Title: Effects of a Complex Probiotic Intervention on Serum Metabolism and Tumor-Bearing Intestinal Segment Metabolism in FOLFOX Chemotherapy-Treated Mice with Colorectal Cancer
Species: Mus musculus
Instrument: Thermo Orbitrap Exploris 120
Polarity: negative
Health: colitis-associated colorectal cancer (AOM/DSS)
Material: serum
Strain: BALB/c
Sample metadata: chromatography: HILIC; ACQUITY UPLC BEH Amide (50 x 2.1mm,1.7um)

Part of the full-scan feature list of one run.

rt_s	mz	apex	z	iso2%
215	671.901	2.6e4	-	-
215	266.089	2.6e4	-	-
215	331.958	2.3e4	-	-
215	236.952	2.1e4	-	-
216	224.023	1.5e5	-	-
216	148.970	7.4e4	-	-
216	618.920	2.2e4	-	-
217	971.484	4.1e4	1	-
217	614.929	4.0e4	-	-
217	173.009	3.2e4	-	-
217	638.890	2.4e4	-	-
217	712.964	2.1e4	-	-
217	217.107	2.1e4	-	-
218	118.051	1.5e5	-	-
218	108.093	4.9e4	-	-
218	200.053	4.0e4	-	-
218	159.066	3.9e4	-	-
218	495.964	3.8e4	-	-
218	162.939	3.8e4	-	-
218	146.973	3.6e4	-	-
218	654.919	2.2e4	-	-
218	720.889	2.0e4	-	-
218	657.320	1.6e5	-	-
218	630.959	4.7e4	-	-
219	337.094	9.7e4	-	-
220	150.031	5.4e4	-	-
220	345.068	3.8e4	-	-
220	165.005	3.7e4	-	-
221	313.930	4.0e4	-	-
222	115.003	2.5e5	-	-
222	661.040	7.6e4	1	-
222	743.042	3.7e4	-	-
222	167.931	2.7e4	-	-
222	765.026	2.2e4	-	-
222	637.078	2.1e4	-	-
222	495.055	8.1e4	1	-
222	473.073	8.0e4	-	-
222	579.037	5.9e4	1	-
222	577.058	4.9e4	1	-
222	683.022	4.5e4	-	-
222	601.019	4.2e4	-	-
222	497.034	3.6e4	-	-
222	519.016	3.1e4	-	-
222	595.011	3.0e4	-	-
222	747.087	3.0e4	-	-
222	677.013	2.7e4	-	-
222	511.029	2.5e4	-	-
222	453.044	2.3e4	-	-
222	429.025	2.3e4	-	-
222	665.084	2.2e4	-	-
222	641.124	2.1e4	-	-
222	616.993	2.0e4	-	-
223	413.052	9.7e4	1	-
223	249.046	7.7e4	-	-
223	391.070	6.6e4	-	-
223	331.049	5.9e4	-	-
223	104.034	4.5e4	-	-
223	581.103	3.8e4	-	-
223	309.067	3.8e4	-	-
223	371.041	3.6e4	-	-
223	559.121	3.5e4	-	-
225	118.050	1.7e6	1	-
225	298.113	6.6e5	-	-
225	284.098	4.4e5	1	-
225	182.022	2.7e5	-	-
225	135.029	2.2e5	-	-
225	399.004	1.3e5	-	-
225	303.061	8.2e4	-	-
225	484.166	8.2e4	-	-
225	215.032	7.8e4	-	-
225	236.104	7.7e4	-	-
225	566.169	7.4e4	-	-
225	249.015	5.3e4	-	-
225	254.220	5.1e4	-	-
225	202.071	4.8e4	-	-
225	367.104	4.7e4	-	-
225	267.024	4.7e4	-	-
225	506.149	4.7e4	-	-
225	191.019	4.6e4	-	-
225	668.088	4.0e4	-	-
225	487.177	3.8e4	-	-
225	283.028	3.5e4	-	-
225	338.983	3.4e4	-	-
225	240.041	3.2e4	-	-
225	257.938	3.1e4	-	-
225	485.051	3.0e4	-	-
225	159.029	3.0e4	-	-
225	199.133	2.5e4	-	-
225	335.079	2.3e4	-	-
225	311.294	2.0e4	-	-
225	502.103	2.0e4	-	-
225	133.050	2.0e4	-	-
225	89.024	1.3e6	1	-
225	104.035	1.1e6	-	-
225	573.218	1.1e6	-	-
225	318.095	1.0e6	-	-
225	171.006	9.6e5	-	-
225	73.029	7.6e5	-	-
225	402.163	7.5e5	1	-
225	256.094	7.1e5	-	-
225	428.108	6.0e5	-	-
225	127.051	5.0e5	1	6
225	286.101	4.5e5	1	-
225	253.008	4.3e5	1	-
225	319.089	4.1e5	-	-
225	101.024	3.9e5	-	-
225	398.119	3.8e5	1	-
225	197.021	3.6e5	-	-
225	99.008	3.5e5	-	-
225	131.046	3.2e5	-	-
225	293.175	3.2e5	1	-
225	595.199	3.1e5	-	-
225	103.040	2.8e5	-	-
225	167.043	2.3e5	-	-
225	77.054	2.3e5	-	-
225	128.035	2.2e5	-	-
225	103.003	2.2e5	-	-
225	187.108	2.1e5	-	-
225	195.050	2.0e5	-	-
225	655.220	1.9e5	-	-
225	374.121	1.7e5	-	-
225	154.062	1.7e5	-	-
225	74.024	1.6e5	-	-
225	164.038	1.6e5	-	-
225	657.199	1.5e5	-	-
225	597.179	1.4e5	-	-
225	677.202	1.4e5	-	-
225	480.121	1.3e5	-	-
225	192.987	1.3e5	-	-
225	88.040	1.3e5	-	-
225	274.990	1.2e5	-	-
225	112.985	1.2e5	-	-
225	113.024	1.2e5	-	-
225	112.051	1.2e5	-	-
225	123.902	1.1e5	-	-
225	257.042	1.1e5	-	-
225	102.027	1.1e5	-	-
225	94.980	1.0e5	-	-
225	277.216	1.0e5	-	-
225	146.059	9.9e4	-	-
225	120.038	9.8e4	-	-
225	119.016	8.8e4	-	-
225	133.014	8.2e4	-	-
225	78.959	8.1e4	-	-
225	78.957	7.7e4	-	-
225	339.056	7.7e4	-	-
225	129.019	7.7e4	-	-
225	317.001	7.5e4	-	-
225	221.154	7.0e4	-	-
225	338.097	7.0e4	-	-
225	173.092	6.8e4	-	-
225	233.154	6.7e4	-	-
225	281.239	6.6e4	-	-
225	162.048	6.5e4	-	-
225	114.056	6.2e4	-	-
225	119.034	6.2e4	-	-
225	761.182	6.0e4	-	-
225	154.036	5.9e4	-	-
225	245.074	5.8e4	-	-
225	165.040	5.7e4	-	-
225	279.024	5.7e4	-	-
225	420.102	5.7e4	-	-
225	71.014	5.7e4	-	-
225	759.205	5.6e4	-	-
225	234.998	5.4e4	-	-
225	319.026	5.3e4	-	-
225	163.024	5.3e4	-	-
225	125.900	5.1e4	-	-
225	98.024	5.1e4	-	-
225	283.256	5.0e4	-	-
225	504.082	4.8e4	-	-
225	102.056	4.7e4	-	-
225	332.088	4.7e4	-	-
225	130.050	4.5e4	-	-
225	90.009	4.5e4	-	-
225	356.993	4.5e4	-	-
225	87.008	4.5e4	-	-
225	75.008	4.5e4	-	-
225	562.124	4.5e4	-	-
225	152.995	4.4e4	-	-
225	85.029	4.2e4	-	-
225	115.040	4.2e4	-	-
225	309.279	3.9e4	-	-
225	109.040	3.9e4	-	-
225	105.019	3.8e4	-	-
225	125.024	3.7e4	-	-
225	200.032	3.6e4	-	-
225	181.026	3.4e4	-	-
225	256.980	3.4e4	-	-
225	199.170	3.4e4	-	-
225	160.061	3.3e4	-	-
225	174.992	3.2e4	-	-
225	149.046	3.2e4	-	-
225	413.104	3.2e4	-	-
225	142.998	3.1e4	-	-
225	122.024	3.0e4	-	-
225	245.113	2.9e4	-	-
225	191.055	2.8e4	-	-
225	297.279	2.7e4	-	-
225	173.009	2.6e4	-	-
225	116.035	2.5e4	-	-
225	177.040	2.4e4	-	-
225	162.982	2.4e4	-	-
225	164.071	2.3e4	-	-
225	137.024	2.2e4	-	-
225	235.121	2.1e4	-	-
226	302.100	8.5e5	1	-
226	272.085	6.9e5	1	-
226	210.053	6.9e5	1	-
226	193.035	5.6e5	1	-
226	189.012	4.2e5	-	-
226	228.063	3.9e5	-	-
226	131.034	3.6e5	-	-
226	203.028	3.2e5	1	-
226	227.064	3.2e5	-	-
226	299.096	1.8e5	-	-
226	119.023	1.1e5	-	-
226	285.070	9.9e4	-	-
226	284.089	9.1e4	-	-
226	224.069	7.3e4	-	-
226	206.021	6.1e4	-	-
226	168.077	5.8e4	-	-
226	241.043	4.5e4	-	-
226	683.099	4.5e4	-	-
226	113.035	4.1e4	-	-
226	304.079	4.0e4	-	-
226	138.980	3.8e4	-	-
226	231.035	3.2e4	-	-
226	220.178	3.2e4	-	-
226	202.026	3.2e4	-	-
226	322.112	3.1e4	-	-
226	181.014	3.0e4	-	-
226	588.151	3.0e4	-	-
226	246.012	2.7e4	-	-
226	259.090	2.6e4	-	-
226	204.077	2.3e4	-	-
226	292.015	2.2e4	-	-
226	645.172	2.2e4	-	-
226	143.107	2.2e4	-	-
226	229.043	2.2e4	-	-
226	209.045	2.1e4	-	-
227	188.056	4.1e5	-	-
227	201.996	2.2e5	-	-
227	216.023	1.6e5	-	-
227	425.122	5.1e4	-	-
227	278.012	5.0e4	-	-
227	239.039	3.8e4	-	-
227	139.001	3.4e4	-	-
227	186.038	2.9e4	-	-
227	220.007	2.7e4	-	-
227	121.032	5.0e5	-	-
227	331.049	4.1e4	-	-
227	330.031	3.5e4	-	-
227	555.076	2.9e4	-	-
227	429.026	2.1e4	-	-
228	495.055	4.7e4	-	-
228	142.051	4.6e4	-	-
228	427.018	4.6e4	-	-
228	469.029	2.7e4	-	-
228	661.040	2.7e4	-	-
228	579.038	2.5e4	1	-
228	509.020	2.4e4	-	-
228	559.121	2.1e4	-	-
228	477.118	2.0e4	-	-
229	214.048	4.3e5	-	-
229	410.986	6.1e4	-	-
229	577.058	2.3e4	-	-
230	174.040	5.8e5	-	-
230	450.979	2.6e4	-	-
230	404.104	8.6e4	-	-
230	256.091	5.0e4	-	-
230	401.129	4.0e4	-	-
230	342.139	2.8e4	-	-
231	174.088	2.7e5	1	-
231	367.104	1.2e5	-	-
231	131.082	8.7e4	-	-
231	278.072	2.0e4	-	-
232	141.017	1.3e6	-	-
232	259.065	1.0e5	1	-
232	237.083	3.7e4	-	-
232	196.070	2.2e4	-	-
233	152.059	4.3e5	-	-
233	146.045	2.6e5	1	-
233	237.037	6.1e4	-	-
233	256.044	3.9e4	-	-
233	231.023	3.2e4	-	-
233	250.030	2.8e4	-	-
233	338.047	2.7e4	-	-
233	146.958	2.5e4	-	-
233	348.041	2.2e4	-	-
234	307.114	3.4e4	-	-
236	141.017	1.2e6	-	-
236	146.973	2.9e4	-	-
237	300.085	3.7e5	-	-
237	226.048	2.7e5	-	-
237	167.931	3.3e4	-	-
239	508.963	3.2e4	-	-
240	239.114	1.4e5	1	-
240	324.092	4.3e4	-	-
240	146.972	2.3e4	-	-
240	321.117	2.3e4	-	-
240	360.989	2.1e4	-	-
240	466.953	2.0e4	-	-
241	133.014	2.3e5	-	-
241	386.032	3.3e4	-	-
241	590.966	3.0e4	-	-
242	278.000	1.0e5	-	-
242	426.960	4.4e4	-	-
242	147.963	3.6e4	-	-
242	162.030	3.2e4	-	-
242	312.108	2.8e4	-	-
242	146.958	2.8e4	-	-
242	173.957	2.6e4	-	-
242	237.950	2.1e4	-	-
243	442.992	2.6e4	-	-
244	225.099	9.6e4	-	-
244	381.008	2.5e4	-	-
245	235.953	2.6e5	-	-
245	313.930	1.5e5	-	-
245	344.957	3.7e4	-	-
245	236.952	3.4e4	-	-
245	314.929	2.8e4	-	-
245	463.011	2.3e4	-	-
247	297.279	2.9e4	-	-
247	203.067	2.4e4	-	-
248	195.926	1.6e6	-	-
248	196.931	1.4e6	-	-
248	336.857	1.2e6	-	-
248	176.916	1.1e6	-	-
248	98.964	6.1e5	-	-
248	97.959	5.8e5	-	-
248	472.780	5.5e5	-	-
248	101.024	4.9e5	1	-
248	314.875	4.9e5	-	-
248	103.040	3.5e5	-	-
248	284.267	3.4e5	1	-
248	118.942	3.0e5	-	-
248	352.831	2.9e5	-	-
248	292.894	2.7e5	-	-
248	73.029	2.5e5	-	-
248	232.882	2.3e5	-	-
248	218.904	2.1e5	-	-
248	79.957	2.1e5	-	-
248	179.882	2.0e5	-	-
248	116.071	1.9e5	-	-
248	327.232	1.7e5	1	-
248	458.802	1.7e5	-	-
248	338.853	1.7e5	-	-
248	474.776	1.5e5	-	-
248	123.902	1.3e5	-	-
248	88.040	1.1e5	-	-
248	269.248	1.1e5	-	-
248	304.235	1.1e5	-	-
248	227.201	1.0e5	-	-
248	312.880	1.0e5	-	-
248	113.024	9.5e4	-	-
248	156.926	9.1e4	-	-
248	112.985	8.2e4	-	-
248	178.962	7.7e4	-	-
248	295.227	7.1e4	-	-
248	90.009	6.7e4	-	-
248	102.056	6.7e4	-	-
248	356.887	5.8e4	-	-
248	149.046	5.7e4	-	-
248	71.014	5.7e4	-	-
248	254.220	5.1e4	-	-
248	111.020	5.0e4	-	-
248	142.050	5.0e4	-	-
248	171.102	4.8e4	-	-
248	87.008	4.5e4	-	-
248	125.899	4.4e4	-	-
248	643.087	4.4e4	-	-
248	110.024	3.8e4	-	-
248	125.024	3.8e4	-	-
248	129.055	3.6e4	-	-
248	199.170	3.6e4	-	-
248	234.879	3.3e4	-	-
248	162.982	3.3e4	-	-
248	157.123	2.9e4	-	-
248	111.000	2.9e4	-	-
248	202.025	2.8e4	-	-
248	130.050	2.6e4	-	-
248	133.106	2.4e4	-	-
248	89.024	1.7e6	1	-
248	456.806	9.4e5	-	-
248	576.756	4.3e5	-	-
248	592.729	3.2e5	-	-
248	176.933	2.3e5	-	-
248	712.678	2.0e5	-	-
248	696.704	1.9e5	-	-
248	130.087	1.8e5	-	-
248	175.936	1.7e5	-	-
248	112.051	1.4e5	-	-
248	594.726	1.0e5	-	-
248	608.703	1.0e5	-	-
248	114.056	9.4e4	-	-
248	251.866	8.7e4	-	-
248	305.248	6.9e4	-	-
248	257.239	6.6e4	-	-
248	128.035	6.3e4	-	-
